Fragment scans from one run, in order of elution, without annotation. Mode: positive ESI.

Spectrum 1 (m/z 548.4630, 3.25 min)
pico 548.4579 intens. 152
pico 531.4431 intens. 122
pico 531.4253 intens. 98
pico 531.2717 intens. 1000
pico 411.1754 intens. 122
pico 397.2025 intens. 249
pico 307.1118 intens. 269
pico 279.2328 intens. 111
pico 279.1262 intens. 66
pico 277.1005 intens. 44
pico 263.1260 intens. 78
pico 261.1180 intens. 42
pico 251.2001 intens. 102
pico 243.0976 intens. 70
pico 237.1585 intens. 35
pico 235.1505 intens. 34
pico 133.0660 intens. 140
pico 119.0851 intens. 355

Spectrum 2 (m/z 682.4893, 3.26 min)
pico 682.4871 intens. 1000
pico 664.4683 intens. 104
pico 562.2261 intens. 76
pico 356.2164 intens. 137
pico 342.2002 intens. 134
pico 338.2180 intens. 15
pico 338.2007 intens. 52
pico 338.1892 intens. 30
pico 337.1132 intens. 44
pico 327.3071 intens. 66
pico 327.2853 intens. 51
pico 324.1885 intens. 123
pico 324.1707 intens. 44
pico 219.1771 intens. 199
pico 203.1476 intens. 46

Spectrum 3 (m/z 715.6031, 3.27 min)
pico 715.5960 intens. 238
pico 698.3616 intens. 1000
pico 680.6014 intens. 65
pico 680.5761 intens. 65
pico 680.5480 intens. 81
pico 656.3108 intens. 457
pico 655.5416 intens. 63
pico 655.3881 intens. 286
pico 599.2560 intens. 114
pico 580.5748 intens. 60
pico 427.3116 intens. 115
pico 371.2389 intens. 96
pico 370.2814 intens. 72
pico 369.2885 intens. 192
pico 368.2798 intens. 152
pico 367.2848 intens. 83
pico 219.1727 intens. 64
pico 184.0725 intens. 63

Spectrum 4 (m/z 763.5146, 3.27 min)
pico 763.5132 intens. 1000
pico 745.4942 intens. 8
pico 727.5536 intens. 76
pico 727.5295 intens. 224
pico 667.5059 intens. 86
pico 653.5063 intens. 91
pico 635.4907 intens. 146
pico 475.3009 intens. 40
pico 443.2704 intens. 25
pico 419.2541 intens. 25
pico 419.2281 intens. 28
pico 419.2145 intens. 84
pico 401.2619 intens. 12
pico 401.2477 intens. 42
pico 383.2390 intens. 132
pico 327.2246 intens. 38
pico 309.2096 intens. 134

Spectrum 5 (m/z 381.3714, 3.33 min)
pico 364.3155 intens. 58
pico 363.2831 intens. 116
pico 321.2091 intens. 236
pico 321.1984 intens. 55
pico 276.9841 intens. 506
pico 265.2621 intens. 99
pico 260.9562 intens. 409
pico 232.9997 intens. 232
pico 232.9587 intens. 139
pico 218.9861 intens. 75
pico 218.9459 intens. 45
pico 214.9909 intens. 267
pico 214.9653 intens. 89
pico 214.9559 intens. 423
pico 200.9740 intens. 388
pico 173.9479 intens. 80
pico 172.9435 intens. 1000
pico 95.0924 intens. 30

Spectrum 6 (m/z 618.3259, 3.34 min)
pico 618.3318 intens. 1000
pico 601.3384 intens. 58
pico 454.1912 intens. 25
pico 454.1777 intens. 38
pico 119.0863 intens. 26

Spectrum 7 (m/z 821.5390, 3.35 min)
pico 821.5408 intens. 1000
pico 804.5111 intens. 86
pico 804.4886 intens. 92
pico 786.4786 intens. 284
pico 761.4675 intens. 50
pico 761.4003 intens. 50
pico 720.2800 intens. 65
pico 675.4251 intens. 47
pico 674.3875 intens. 47
pico 618.3158 intens. 630
pico 586.3681 intens. 74
pico 562.2745 intens. 43
pico 562.2540 intens. 144
pico 512.2677 intens. 55
pico 506.1861 intens. 64
pico 456.2123 intens. 104
pico 368.1710 intens. 47
pico 219.1730 intens. 143

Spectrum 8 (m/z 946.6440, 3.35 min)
pico 915.4462 intens. 33
pico 886.4545 intens. 33
pico 842.4195 intens. 32
pico 826.4831 intens. 71
pico 602.3939 intens. 24
pico 602.3538 intens. 1000
pico 367.2779 intens. 53

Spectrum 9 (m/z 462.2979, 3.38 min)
pico 445.2654 intens. 184
pico 429.0868 intens. 41
pico 418.1432 intens. 61
pico 353.2191 intens. 56
pico 341.0131 intens. 137
pico 237.1614 intens. 1000
pico 235.1415 intens. 46
pico 209.1197 intens. 172
pico 207.1228 intens. 57
pico 207.1097 intens. 71
pico 207.0987 intens. 64
pico 195.1178 intens. 83
pico 153.0780 intens. 25
pico 147.0626 intens. 36
pico 135.0807 intens. 46
pico 131.0873 intens. 22

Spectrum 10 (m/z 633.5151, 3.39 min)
pico 633.5207 intens. 1000
pico 573.4495 intens. 571
pico 529.2493 intens. 366
pico 425.2190 intens. 164
pico 59.0647 intens. 539

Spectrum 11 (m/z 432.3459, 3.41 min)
pico 432.3452 intens. 1000
pico 415.2091 intens. 388
pico 166.0482 intens. 987
pico 138.0573 intens. 91
pico 135.0790 intens. 163
pico 133.0869 intens. 65
pico 119.0854 intens. 163
pico 107.0816 intens. 35
pico 89.0586 intens. 32

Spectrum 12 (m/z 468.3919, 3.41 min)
pico 451.2601 intens. 902
pico 433.3643 intens. 118
pico 427.3083 intens. 468
pico 408.2817 intens. 229
pico 405.3687 intens. 171
pico 283.1720 intens. 1000
pico 163.1091 intens. 72

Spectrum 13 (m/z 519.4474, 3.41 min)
pico 501.3996 intens. 215
pico 459.3489 intens. 137
pico 439.4023 intens. 67
pico 432.3576 intens. 612
pico 432.3319 intens. 327
pico 422.3660 intens. 131
pico 413.2588 intens. 487
pico 398.9724 intens. 479
pico 363.2493 intens. 183
pico 304.3526 intens. 223
pico 256.9711 intens. 410
pico 218.1414 intens. 189
pico 166.0492 intens. 1000
pico 129.0965 intens. 36
pico 119.0870 intens. 35
pico 88.1112 intens. 118

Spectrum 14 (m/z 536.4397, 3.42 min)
pico 536.4442 intens. 579
pico 519.3077 intens. 20
pico 503.1123 intens. 80
pico 478.3875 intens. 1000
pico 460.3783 intens. 385
pico 449.3584 intens. 38
pico 442.3590 intens. 224
pico 415.0467 intens. 54
pico 281.0532 intens. 308
pico 149.0456 intens. 27
pico 148.0766 intens. 43
pico 140.0723 intens. 31
pico 59.0623 intens. 56

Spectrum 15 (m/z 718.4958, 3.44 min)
pico 718.4905 intens. 1000
pico 658.4207 intens. 53
pico 643.4059 intens. 52
pico 552.1996 intens. 12
pico 184.0730 intens. 201

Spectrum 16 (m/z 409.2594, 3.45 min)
pico 409.2573 intens. 355
pico 392.2864 intens. 1000
pico 367.2545 intens. 135
pico 349.2382 intens. 44
pico 262.1586 intens. 152
pico 168.0382 intens. 91
pico 167.0327 intens. 121
pico 150.0260 intens. 682
pico 149.0234 intens. 768

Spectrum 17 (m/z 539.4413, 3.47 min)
pico 419.2463 intens. 1000
pico 224.0624 intens. 244
pico 59.0648 intens. 876

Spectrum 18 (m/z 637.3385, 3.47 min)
pico 637.3367 intens. 1000
pico 581.2772 intens. 231
pico 581.2301 intens. 85
pico 526.0316 intens. 32
pico 525.1873 intens. 65
pico 464.0004 intens. 71
pico 393.0805 intens. 47
pico 353.1877 intens. 44
pico 337.0091 intens. 26
pico 165.0262 intens. 24

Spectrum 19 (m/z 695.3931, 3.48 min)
pico 695.3902 intens. 1000
pico 635.4604 intens. 179
pico 635.4293 intens. 46
pico 579.5423 intens. 65
pico 59.0623 intens. 21

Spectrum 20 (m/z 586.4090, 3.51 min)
pico 569.3802 intens. 1000
pico 217.1588 intens. 40
pico 135.0832 intens. 158
pico 119.0835 intens. 133

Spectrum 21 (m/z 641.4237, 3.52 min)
pico 641.4260 intens. 1000
pico 624.4417 intens. 93
pico 624.4240 intens. 28
pico 561.3959 intens. 53
pico 543.2452 intens. 39
pico 458.3921 intens. 40
pico 413.2602 intens. 34
pico 373.1541 intens. 43
pico 343.2116 intens. 62
pico 251.1953 intens. 44
pico 250.1852 intens. 96
pico 235.1361 intens. 34
pico 219.1736 intens. 874
pico 203.1368 intens. 40

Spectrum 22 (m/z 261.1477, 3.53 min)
pico 159.9974 intens. 278
pico 159.9877 intens. 93
pico 158.9966 intens. 69
pico 141.0025 intens. 130
pico 140.9665 intens. 87
pico 140.0038 intens. 43
pico 116.9866 intens. 59
pico 99.9765 intens. 183
pico 99.0073 intens. 109
pico 98.9770 intens. 1000

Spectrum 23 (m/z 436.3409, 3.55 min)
pico 391.2842 intens. 1000
pico 167.0348 intens. 54
pico 149.0227 intens. 911
pico 113.1299 intens. 179
pico 57.0717 intens. 95

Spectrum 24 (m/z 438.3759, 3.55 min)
pico 438.3737 intens. 982
pico 421.3685 intens. 1000
pico 421.3415 intens. 286
pico 420.3720 intens. 171
pico 420.3517 intens. 571
pico 403.3432 intens. 112
pico 397.3003 intens. 55
pico 397.2845 intens. 361
pico 289.9319 intens. 190
pico 239.1464 intens. 489
pico 154.0539 intens. 173
pico 153.0583 intens. 310
pico 149.0190 intens. 323
pico 133.0810 intens. 257
pico 125.0564 intens. 62
pico 59.0645 intens. 64

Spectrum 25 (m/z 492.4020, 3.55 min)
pico 492.4089 intens. 280
pico 475.2972 intens. 691
pico 475.2724 intens. 52
pico 419.2284 intens. 366
pico 363.1714 intens. 435
pico 340.9745 intens. 44
pico 307.1117 intens. 125
pico 307.0986 intens. 28
pico 251.0461 intens. 192
pico 175.1107 intens. 31
pico 102.1280 intens. 1000
pico 100.1113 intens. 24
pico 60.0819 intens. 27

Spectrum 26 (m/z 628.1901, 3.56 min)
pico 628.1954 intens. 471
pico 619.4561 intens. 22
pico 507.8814 intens. 81
pico 445.1131 intens. 220
pico 429.0912 intens. 130
pico 371.1056 intens. 580
pico 371.0782 intens. 52
pico 355.0678 intens. 1000
pico 341.0201 intens. 83
pico 297.0925 intens. 103
pico 285.0038 intens. 45
pico 281.0493 intens. 250
pico 267.0037 intens. 29
pico 266.9940 intens. 156
pico 223.0645 intens. 183
pico 207.0338 intens. 84
pico 73.0475 intens. 31

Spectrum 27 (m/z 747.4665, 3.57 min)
pico 747.4639 intens. 497
pico 730.4341 intens. 432
pico 687.3887 intens. 30
pico 687.3221 intens. 30
pico 674.4012 intens. 75
pico 674.3751 intens. 189
pico 674.3596 intens. 30
pico 674.3450 intens. 75
pico 618.3255 intens. 1000
pico 600.3028 intens. 70
pico 562.2535 intens. 465
pico 506.1906 intens. 702
pico 438.2211 intens. 60
pico 400.1511 intens. 130
pico 382.1342 intens. 79
pico 294.1012 intens. 39
pico 276.1011 intens. 92
pico 219.1777 intens. 102

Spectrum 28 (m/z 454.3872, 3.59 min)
pico 437.3642 intens. 69
pico 419.3498 intens. 103
pico 413.2661 intens. 1000
pico 401.3401 intens. 105
pico 383.3322 intens. 23
pico 301.1420 intens. 40
pico 279.2301 intens. 56
pico 149.0232 intens. 71
pico 141.0916 intens. 25

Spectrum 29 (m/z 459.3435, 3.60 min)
pico 459.3459 intens. 1000
pico 417.3157 intens. 35
pico 414.9478 intens. 47
pico 399.3061 intens. 46
pico 399.2018 intens. 46
pico 356.9812 intens. 97
pico 355.0093 intens. 86
pico 339.2439 intens. 32
pico 339.2231 intens. 53
pico 338.9667 intens. 111
pico 311.0009 intens. 10
pico 294.9558 intens. 10
pico 256.9639 intens. 16
pico 255.8910 intens. 27
pico 251.0003 intens. 27
pico 214.9868 intens. 17
pico 208.9541 intens. 17
pico 69.0498 intens. 108

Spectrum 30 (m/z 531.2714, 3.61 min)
pico 531.2706 intens. 1000
pico 411.1802 intens. 60
pico 397.1931 intens. 136
pico 307.1179 intens. 76
pico 263.1504 intens. 10
pico 263.1280 intens. 65
pico 261.1042 intens. 17
pico 243.0914 intens. 56
pico 235.1491 intens. 37
pico 217.1173 intens. 15
pico 177.0966 intens. 11
pico 139.0428 intens. 10
pico 133.0649 intens. 112
pico 119.0848 intens. 424

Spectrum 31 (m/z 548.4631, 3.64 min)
pico 548.4564 intens. 153
pico 531.4376 intens. 55
pico 531.2719 intens. 1000
pico 468.3927 intens. 23
pico 411.1813 intens. 43
pico 397.1989 intens. 131
pico 307.1165 intens. 36
pico 279.2282 intens. 36
pico 263.1265 intens. 53
pico 251.2015 intens. 26
pico 133.0645 intens. 78
pico 119.0855 intens. 302

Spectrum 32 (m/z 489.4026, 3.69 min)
pico 489.4023 intens. 1000
pico 472.3523 intens. 251
pico 471.4049 intens. 91
pico 460.3746 intens. 41
pico 442.3803 intens. 61
pico 442.3580 intens. 40
pico 433.1511 intens. 167
pico 409.2188 intens. 19
pico 369.2194 intens. 37
pico 369.1977 intens. 92
pico 335.1165 intens. 170
pico 317.1082 intens. 51
pico 297.0267 intens. 50
pico 204.9811 intens. 78
pico 165.1021 intens. 86
pico 164.0713 intens. 37
pico 136.0741 intens. 34
pico 88.1128 intens. 27

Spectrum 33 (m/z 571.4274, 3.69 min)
pico 571.4287 intens. 890
pico 536.3787 intens. 131
pico 529.3823 intens. 174
pico 511.3513 intens. 257
pico 511.1673 intens. 128
pico 490.4666 intens. 84
pico 469.3603 intens. 164
pico 469.3401 intens. 171
pico 469.3206 intens. 205
pico 451.3522 intens. 569
pico 451.3337 intens. 804
pico 433.3338 intens. 749
pico 429.9846 intens. 78
pico 413.2642 intens. 1000
pico 319.1900 intens. 34
pico 214.9483 intens. 166
pico 133.0858 intens. 87

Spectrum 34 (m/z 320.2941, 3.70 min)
pico 320.2914 intens. 1000
pico 303.1645 intens. 65
pico 285.1732 intens. 127
pico 219.0558 intens. 208
pico 219.0190 intens. 83
pico 218.0342 intens. 83
pico 193.1235 intens. 78
pico 177.0205 intens. 25
pico 159.0006 intens. 71
pico 140.0106 intens. 67
pico 98.9751 intens. 243

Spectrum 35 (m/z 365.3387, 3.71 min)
pico 262.9170 intens. 881
pico 261.0014 intens. 292
pico 217.0215 intens. 1000
pico 200.9763 intens. 128
pico 199.0164 intens. 766
pico 151.1209 intens. 111
pico 109.1011 intens. 878
pico 99.0616 intens. 360

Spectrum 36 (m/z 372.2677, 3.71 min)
pico 372.2663 intens. 1000
pico 355.2364 intens. 59
pico 355.2065 intens. 44
pico 355.1089 intens. 456
pico 249.1616 intens. 49
pico 235.1476 intens. 831
pico 229.0364 intens. 24
pico 220.1229 intens. 389
pico 152.0619 intens. 19
pico 119.0852 intens. 344
pico 89.0594 intens. 30
pico 59.0706 intens. 24

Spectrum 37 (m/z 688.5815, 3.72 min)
pico 688.5736 intens. 43
pico 653.4825 intens. 36
pico 635.4719 intens. 36
pico 628.3833 intens. 36
pico 628.3250 intens. 27
pico 626.3754 intens. 35
pico 522.2850 intens. 32
pico 391.3150 intens. 30
pico 391.2826 intens. 1000
pico 357.0688 intens. 27
pico 279.1583 intens. 144
pico 261.1486 intens. 114
pico 184.0737 intens. 38
pico 167.0342 intens. 170
pico 149.0228 intens. 430
pico 113.1329 intens. 73

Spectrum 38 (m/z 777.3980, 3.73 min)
pico 777.3936 intens. 312
pico 760.3663 intens. 1000
pico 733.3513 intens. 34
pico 715.4078 intens. 53
pico 704.3022 intens. 965
pico 671.3700 intens. 24
pico 656.3136 intens. 48
pico 648.2688 intens. 58
pico 648.2462 intens. 208
pico 592.1952 intens. 65
pico 542.2015 intens. 121
pico 486.1392 intens. 62
pico 372.1078 intens. 24
pico 371.0961 intens. 48
pico 335.1776 intens. 34
pico 219.1725 intens. 37
pico 163.1095 intens. 149

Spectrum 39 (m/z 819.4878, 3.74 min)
pico 757.3059 intens. 22
pico 742.4921 intens. 25
pico 742.4461 intens. 1000
pico 653.3683 intens. 191
pico 627.2747 intens. 30
pico 524.2981 intens. 30
pico 524.2781 intens. 84
pico 429.2334 intens. 228
pico 306.1151 intens. 41
pico 220.0949 intens. 27
pico 219.1740 intens. 45

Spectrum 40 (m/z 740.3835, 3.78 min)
pico 740.3885 intens. 1000
pico 522.2443 intens. 50
pico 413.2739 intens. 100
pico 219.1691 intens. 11
pico 88.1251 intens. 21
pico 88.1128 intens. 161

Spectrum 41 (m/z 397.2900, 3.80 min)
pico 397.2957 intens. 1000
pico 380.2107 intens. 458
pico 378.9475 intens. 114
pico 337.2278 intens. 54
pico 335.1563 intens. 27
pico 285.1660 intens. 397
pico 276.9496 intens. 98
pico 274.9718 intens. 97
pico 256.9619 intens. 165
pico 250.9669 intens. 47
pico 238.9187 intens. 45
pico 216.9485 intens. 86
pico 173.0415 intens. 264
pico 155.0285 intens. 110
pico 150.0245 intens. 246
pico 149.0212 intens. 263
pico 119.0723 intens. 64
pico 101.0604 intens. 98

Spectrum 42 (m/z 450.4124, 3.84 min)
pico 450.4149 intens. 219
pico 433.3832 intens. 236
pico 433.3640 intens. 87
pico 433.1506 intens. 125
pico 415.3531 intens. 462
pico 387.3655 intens. 72
pico 347.3132 intens. 872
pico 343.0714 intens. 49
pico 341.0576 intens. 191
pico 341.0411 intens. 43
pico 266.9984 intens. 82
pico 209.0445 intens. 63
pico 151.0957 intens. 254
pico 133.0857 intens. 77
pico 89.0591 intens. 63
pico 60.0801 intens. 48
pico 60.0648 intens. 134
pico 59.0622 intens. 1000

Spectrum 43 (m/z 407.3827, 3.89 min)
pico 407.3824 intens. 540
pico 389.3320 intens. 1000
pico 321.0710 intens. 807
pico 304.9810 intens. 295
pico 289.1824 intens. 383
pico 282.9392 intens. 284
pico 282.0524 intens. 757
pico 279.1560 intens. 282
pico 277.2591 intens. 375
pico 259.0664 intens. 544
pico 223.0581 intens. 568
pico 222.8824 intens. 714
pico 217.0244 intens. 456
pico 215.1439 intens. 330
pico 199.0262 intens. 635
pico 199.0112 intens. 635
pico 175.1112 intens. 298
pico 170.9214 intens. 368

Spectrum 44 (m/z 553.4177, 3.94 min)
pico 553.4128 intens. 1000
pico 535.4606 intens. 96
pico 535.3364 intens. 29
pico 517.4583 intens. 123
pico 493.3699 intens. 83
pico 493.3567 intens. 28
pico 493.2461 intens. 185
pico 489.4779 intens. 83
pico 475.1046 intens. 55
pico 451.2779 intens. 53
pico 402.2681 intens. 75
pico 392.7980 intens. 50
pico 387.1015 intens. 49
pico 377.3369 intens. 97
pico 255.1662 intens. 80
pico 159.1136 intens. 32
pico 59.0671 intens. 32
pico 59.0617 intens. 191

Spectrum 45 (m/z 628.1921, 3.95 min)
pico 628.1934 intens. 433
pico 611.1701 intens. 47
pico 593.1550 intens. 62
pico 445.1189 intens. 276
pico 429.0873 intens. 162
pico 371.1000 intens. 1000
pico 359.0306 intens. 35
pico 355.0689 intens. 982
pico 341.0182 intens. 188
pico 299.0626 intens. 41
pico 297.0819 intens. 78
pico 285.0092 intens. 52
pico 281.0504 intens. 210
pico 268.9770 intens. 34
pico 266.9982 intens. 170
pico 223.0628 intens. 248
pico 207.0311 intens. 53
pico 73.0480 intens. 35

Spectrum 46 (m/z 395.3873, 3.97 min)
pico 378.3316 intens. 191
pico 377.3488 intens. 96
pico 353.3221 intens. 83
pico 335.3102 intens. 1000
pico 196.1308 intens. 103
pico 195.1182 intens. 103
pico 179.1703 intens. 40
pico 168.0331 intens. 77
pico 151.0255 intens. 60
pico 149.0207 intens. 54
pico 81.0731 intens. 53

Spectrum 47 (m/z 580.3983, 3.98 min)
pico 563.4037 intens. 40
pico 563.3667 intens. 1000
pico 562.5076 intens. 20
pico 562.4809 intens. 60
pico 562.4139 intens. 20
pico 562.3721 intens. 40
pico 527.2765 intens. 78
pico 443.2784 intens. 36
pico 391.2979 intens. 67
pico 175.1187 intens. 45
pico 119.0856 intens. 657

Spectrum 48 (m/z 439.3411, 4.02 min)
pico 439.3365 intens. 1000
pico 421.3187 intens. 207
pico 395.3513 intens. 201
pico 379.3155 intens. 219
pico 379.0461 intens. 219
pico 351.3252 intens. 337
pico 333.3081 intens. 369
pico 319.0059 intens. 140
pico 318.9675 intens. 301
pico 315.3104 intens. 159
pico 274.9754 intens. 279
pico 274.8938 intens. 260
pico 258.9454 intens. 145
pico 256.9647 intens. 450
pico 239.1437 intens. 191
pico 232.9663 intens. 231
pico 214.9528 intens. 831
pico 133.1022 intens. 207

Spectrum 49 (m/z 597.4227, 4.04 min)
pico 597.4161 intens. 1000
pico 580.4991 intens. 56
pico 562.5228 intens. 44
pico 562.4915 intens. 167
pico 561.4944 intens. 54
pico 561.4753 intens. 18
pico 544.4900 intens. 23
pico 537.3384 intens. 14
pico 537.3060 intens. 76
pico 526.4581 intens. 17
pico 493.3150 intens. 36
pico 433.2990 intens. 26
pico 413.2700 intens. 28
pico 372.9421 intens. 26
pico 372.9223 intens. 12
pico 335.1883 intens. 50
pico 319.2045 intens. 62
pico 317.1798 intens. 117

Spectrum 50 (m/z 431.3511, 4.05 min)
pico 431.3553 intens. 1000
pico 319.0763 intens. 13
pico 298.2813 intens. 491
pico 297.2803 intens. 159
pico 282.8905 intens. 49
pico 221.1292 intens. 11
pico 207.1078 intens. 145
pico 203.1036 intens. 41
pico 189.0993 intens. 20
pico 175.1562 intens. 86
pico 174.1520 intens. 71
pico 167.0724 intens. 129
pico 157.1453 intens. 18
pico 156.1388 intens. 54
pico 151.0835 intens. 18
pico 151.0690 intens. 40
pico 71.0899 intens. 24
pico 57.0735 intens. 41

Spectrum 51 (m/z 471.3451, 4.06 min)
pico 471.3466 intens. 1000
pico 453.3285 intens. 177
pico 436.3480 intens. 38
pico 413.2706 intens. 351
pico 413.2447 intens. 150
pico 352.2194 intens. 35
pico 187.0346 intens. 176

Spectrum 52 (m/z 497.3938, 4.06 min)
pico 497.3880 intens. 1000
pico 480.4054 intens. 36
pico 479.3357 intens. 36
pico 462.3598 intens. 143
pico 395.0764 intens. 33
pico 377.0720 intens. 32
pico 317.1129 intens. 207
pico 283.1754 intens. 186
pico 274.9732 intens. 55
pico 256.9665 intens. 133
pico 185.0696 intens. 23
pico 184.0822 intens. 68
pico 156.0680 intens. 187
pico 154.0531 intens. 21
pico 89.0560 intens. 47
pico 59.0748 intens. 64
pico 59.0631 intens. 300

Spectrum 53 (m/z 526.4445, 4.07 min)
pico 526.4406 intens. 1000
pico 509.4044 intens. 55
pico 485.3598 intens. 16
pico 466.3072 intens. 32
pico 341.0093 intens. 27
pico 327.2014 intens. 104
pico 136.0631 intens. 100
pico 133.0884 intens. 56
pico 89.0596 intens. 24
pico 88.1132 intens. 746

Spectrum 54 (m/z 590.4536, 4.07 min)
pico 590.4515 intens. 1000
pico 588.5991 intens. 19
pico 573.4023 intens. 19
pico 573.3234 intens. 387
pico 447.2570 intens. 17
pico 439.2463 intens. 8
pico 411.1779 intens. 33
pico 397.1873 intens. 40
pico 305.1774 intens. 25
pico 200.2415 intens. 23
pico 184.0732 intens. 11
pico 161.1303 intens. 125
pico 133.0998 intens. 27
pico 119.0871 intens. 28
pico 104.1070 intens. 58

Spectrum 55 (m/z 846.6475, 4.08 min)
pico 846.6410 intens. 494
pico 828.6053 intens. 114
pico 828.5587 intens. 130
pico 811.5390 intens. 97
pico 802.2961 intens. 64
pico 787.5021 intens. 64
pico 456.3644 intens. 1000
pico 439.3409 intens. 819
pico 421.3315 intens. 108
pico 397.3144 intens. 56
pico 395.3484 intens. 145
pico 391.2853 intens. 700
pico 379.3170 intens. 74
pico 361.3084 intens. 118
pico 351.3276 intens. 428
pico 333.3155 intens. 255
pico 279.1577 intens. 84
pico 149.0232 intens. 112

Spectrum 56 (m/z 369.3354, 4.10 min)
pico 369.3341 intens. 492
pico 352.2316 intens. 320
pico 334.2135 intens. 468
pico 324.3321 intens. 870
pico 324.3247 intens. 154
pico 324.3187 intens. 512
pico 309.0423 intens. 1000
pico 287.2765 intens. 145
pico 266.9990 intens. 418
pico 266.9760 intens. 465
pico 150.0228 intens. 557
pico 149.0225 intens. 625
pico 147.1295 intens. 103
pico 85.0640 intens. 446
pico 81.0719 intens. 154
pico 59.0674 intens. 131
pico 57.0736 intens. 258

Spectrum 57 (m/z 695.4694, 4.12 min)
pico 695.4675 intens. 634
pico 678.4791 intens. 141
pico 678.4537 intens. 235
pico 635.3969 intens. 303
pico 635.2937 intens. 227
pico 597.4419 intens. 294
pico 597.4114 intens. 88
pico 580.5394 intens. 680
pico 575.3282 intens. 173
pico 317.1698 intens. 64
pico 219.1735 intens. 1000
pico 59.0636 intens. 180

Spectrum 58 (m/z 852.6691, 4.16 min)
pico 792.4846 intens. 74
pico 728.4108 intens. 24
pico 462.3915 intens. 1000
pico 461.3590 intens. 44
pico 444.3809 intens. 623
pico 427.3510 intens. 39
pico 413.2669 intens. 51
pico 203.1033 intens. 24
pico 166.0815 intens. 26
pico 165.0931 intens. 45

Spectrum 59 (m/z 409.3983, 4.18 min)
pico 392.2860 intens. 546
pico 280.1613 intens. 78
pico 279.1574 intens. 48
pico 262.1528 intens. 32
pico 261.1497 intens. 23
pico 168.0369 intens. 57
pico 167.0326 intens. 123
pico 150.0261 intens. 461
pico 149.0228 intens. 1000
pico 113.1314 intens. 29
pico 71.0868 intens. 37
pico 57.0735 intens. 25

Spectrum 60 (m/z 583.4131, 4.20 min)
pico 565.4002 intens. 582
pico 461.1543 intens. 100
pico 418.9945 intens. 286
pico 400.9738 intens. 187
pico 309.2108 intens. 82
pico 303.2685 intens. 81
pico 303.2317 intens. 649
pico 219.1756 intens. 1000
pico 203.1868 intens. 66
pico 133.0981 intens. 215
pico 105.0719 intens. 95

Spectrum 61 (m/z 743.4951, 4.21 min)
pico 726.4526 intens. 98
pico 725.5115 intens. 65
pico 683.3864 intens. 63
pico 683.3537 intens. 158
pico 639.4178 intens. 92
pico 639.4018 intens. 160
pico 623.3552 intens. 60
pico 620.3865 intens. 180
pico 603.4268 intens. 178
pico 525.2705 intens. 332
pico 429.3736 intens. 1000
pico 413.2567 intens. 74
pico 401.1894 intens. 205
pico 353.2250 intens. 799
pico 352.2339 intens. 91
pico 323.2037 intens. 65
pico 219.1710 intens. 89
pico 184.0733 intens. 65

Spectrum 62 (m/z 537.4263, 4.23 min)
pico 537.4201 intens. 1000
pico 520.1375 intens. 212
pico 504.1173 intens. 52
pico 477.3480 intens. 41
pico 477.3253 intens. 76
pico 477.3069 intens. 145
pico 477.2126 intens. 112
pico 477.1754 intens. 61
pico 459.3423 intens. 40
pico 429.3691 intens. 133
pico 428.3661 intens. 135
pico 417.2899 intens. 114
pico 417.1717 intens. 66
pico 417.1548 intens. 66
pico 416.0331 intens. 76
pico 282.0486 intens. 80
pico 281.0504 intens. 78
pico 59.0625 intens. 184

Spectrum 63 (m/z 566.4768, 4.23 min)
pico 566.4763 intens. 202
pico 549.2777 intens. 36
pico 548.3949 intens. 84
pico 535.2953 intens. 107
pico 486.3430 intens. 45
pico 479.3629 intens. 79
pico 419.3573 intens. 145
pico 391.2832 intens. 89
pico 369.3522 intens. 1000
pico 284.2084 intens. 26
pico 243.2037 intens. 58
pico 219.1839 intens. 61
pico 177.0936 intens. 44
pico 175.1473 intens. 25
pico 161.1307 intens. 39
pico 133.1008 intens. 31
pico 133.0649 intens. 42
pico 88.1138 intens. 147

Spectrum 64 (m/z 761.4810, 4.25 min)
pico 761.4825 intens. 1000
pico 744.4601 intens. 113
pico 743.5283 intens. 17
pico 717.3461 intens. 20
pico 701.4128 intens. 18
pico 688.3914 intens. 44
pico 657.4387 intens. 19
pico 283.1055 intens. 16
pico 221.0854 intens. 15
pico 219.1741 intens. 740
pico 184.0724 intens. 44
pico 179.1071 intens. 44

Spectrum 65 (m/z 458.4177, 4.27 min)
pico 458.4120 intens. 500
pico 441.3206 intens. 331
pico 440.3510 intens. 220
pico 423.4147 intens. 36
pico 416.3353 intens. 36
pico 416.2993 intens. 71
pico 412.3550 intens. 142
pico 398.2916 intens. 967
pico 315.1758 intens. 31
pico 286.1782 intens. 148
pico 285.1661 intens. 118
pico 192.0745 intens. 97
pico 177.1105 intens. 23
pico 174.0492 intens. 23
pico 173.0378 intens. 207
pico 165.0939 intens. 90
pico 88.1134 intens. 1000
pico 88.0774 intens. 27

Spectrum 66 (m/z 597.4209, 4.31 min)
pico 597.4203 intens. 1000
pico 580.5091 intens. 123
pico 580.4748 intens. 37
pico 579.4907 intens. 115
pico 562.4789 intens. 127
pico 561.5005 intens. 73
pico 561.4731 intens. 36
pico 544.4929 intens. 26
pico 544.4731 intens. 48
pico 544.4580 intens. 24
pico 525.4594 intens. 47
pico 516.4816 intens. 46
pico 335.1879 intens. 56
pico 319.1920 intens. 52
pico 319.1794 intens. 27
pico 317.1878 intens. 64
pico 219.1795 intens. 38
pico 205.1643 intens. 29

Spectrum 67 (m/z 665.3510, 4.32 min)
pico 665.3412 intens. 1000
pico 528.2274 intens. 18
pico 441.1825 intens. 131
pico 429.1853 intens. 32
pico 395.1869 intens. 31
pico 279.1203 intens. 198
pico 237.1688 intens. 26
pico 237.1614 intens. 110
pico 237.1534 intens. 96
pico 235.1512 intens. 116
pico 235.1414 intens. 40
pico 173.1575 intens. 51
pico 133.0649 intens. 237
pico 119.0863 intens. 229

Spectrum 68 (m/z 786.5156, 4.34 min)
pico 786.5114 intens. 1000
pico 768.5819 intens. 21
pico 768.5173 intens. 16
pico 726.3353 intens. 26
pico 724.4481 intens. 5
pico 682.3673 intens. 10
pico 654.5332 intens. 15
pico 654.3834 intens. 10
pico 396.2915 intens. 25
pico 396.2389 intens. 15
pico 396.2228 intens. 13
pico 379.2000 intens. 7
pico 184.0954 intens. 10
pico 184.0745 intens. 104
pico 149.0209 intens. 16
pico 59.0643 intens. 76

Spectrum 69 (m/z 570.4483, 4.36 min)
pico 553.4752 intens. 310
pico 553.4346 intens. 215
pico 553.4078 intens. 860
pico 553.3832 intens. 597
pico 553.1557 intens. 573
pico 535.4004 intens. 305
pico 535.3684 intens. 423
pico 517.4553 intens. 969
pico 507.3959 intens. 514
pico 421.3514 intens. 1000
pico 415.3152 intens. 559
pico 407.3152 intens. 307
pico 405.3457 intens. 245
pico 373.1116 intens. 353
pico 371.3349 intens. 235
pico 371.2333 intens. 450
pico 281.0397 intens. 204
pico 255.2364 intens. 730

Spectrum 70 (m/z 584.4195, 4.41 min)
pico 584.4231 intens. 1000
pico 567.4276 intens. 87
pico 567.4037 intens. 56
pico 523.9792 intens. 104
pico 507.2321 intens. 103
pico 504.3663 intens. 58
pico 492.3570 intens. 55
pico 480.2446 intens. 91
pico 438.3122 intens. 38
pico 412.3039 intens. 82
pico 364.2831 intens. 67
pico 315.2063 intens. 83
pico 286.1940 intens. 103
pico 197.1282 intens. 73
pico 194.1160 intens. 51
pico 160.0871 intens. 171
pico 157.0984 intens. 65
pico 145.1025 intens. 99

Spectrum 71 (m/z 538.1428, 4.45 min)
pico 538.1376 intens. 195
pico 521.1174 intens. 312
pico 503.1084 intens. 83
pico 299.0611 intens. 307
pico 297.0798 intens. 97
pico 281.0496 intens. 799
pico 265.0148 intens. 33
pico 225.0427 intens. 228
pico 223.0638 intens. 1000
pico 209.0110 intens. 64
pico 207.0315 intens. 422
pico 191.0011 intens. 27

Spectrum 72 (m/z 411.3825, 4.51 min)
pico 411.3873 intens. 701
pico 394.2967 intens. 592
pico 394.2312 intens. 139
pico 305.9240 intens. 184
pico 281.2503 intens. 118
pico 263.2394 intens. 57
pico 183.1346 intens. 95
pico 175.1498 intens. 209
pico 168.0432 intens. 136
pico 167.0358 intens. 340
pico 151.0296 intens. 212
pico 150.0235 intens. 690
pico 149.0247 intens. 1000
pico 116.0792 intens. 76
pico 83.0882 intens. 160
pico 69.0720 intens. 146
pico 58.0763 intens. 80
pico 57.0735 intens. 132

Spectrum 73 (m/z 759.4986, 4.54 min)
pico 759.4912 intens. 1000
pico 742.4856 intens. 39
pico 742.4380 intens. 32
pico 717.4406 intens. 38
pico 717.3763 intens. 38
pico 715.4252 intens. 29
pico 699.4009 intens. 63
pico 699.3654 intens. 38
pico 673.3936 intens. 46
pico 655.3837 intens. 241
pico 653.3775 intens. 82
pico 524.2781 intens. 41
pico 416.0302 intens. 36
pico 368.2463 intens. 27
pico 219.1738 intens. 538
pico 185.0792 intens. 31
pico 184.0725 intens. 214
pico 177.1244 intens. 49

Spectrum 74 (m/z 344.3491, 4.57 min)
pico 344.3473 intens. 674
pico 327.2018 intens. 141
pico 327.0779 intens. 1000
pico 327.0056 intens. 23
pico 251.0432 intens. 24
pico 250.9948 intens. 27
pico 233.0365 intens. 55
pico 228.0879 intens. 23
pico 215.0247 intens. 32
pico 153.0694 intens. 25
pico 152.0596 intens. 38
pico 133.0869 intens. 26
pico 98.9829 intens. 26

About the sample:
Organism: Homo sapiens
Material: plasma
Clinical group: metabolic syndrome
Time: visit 3
Data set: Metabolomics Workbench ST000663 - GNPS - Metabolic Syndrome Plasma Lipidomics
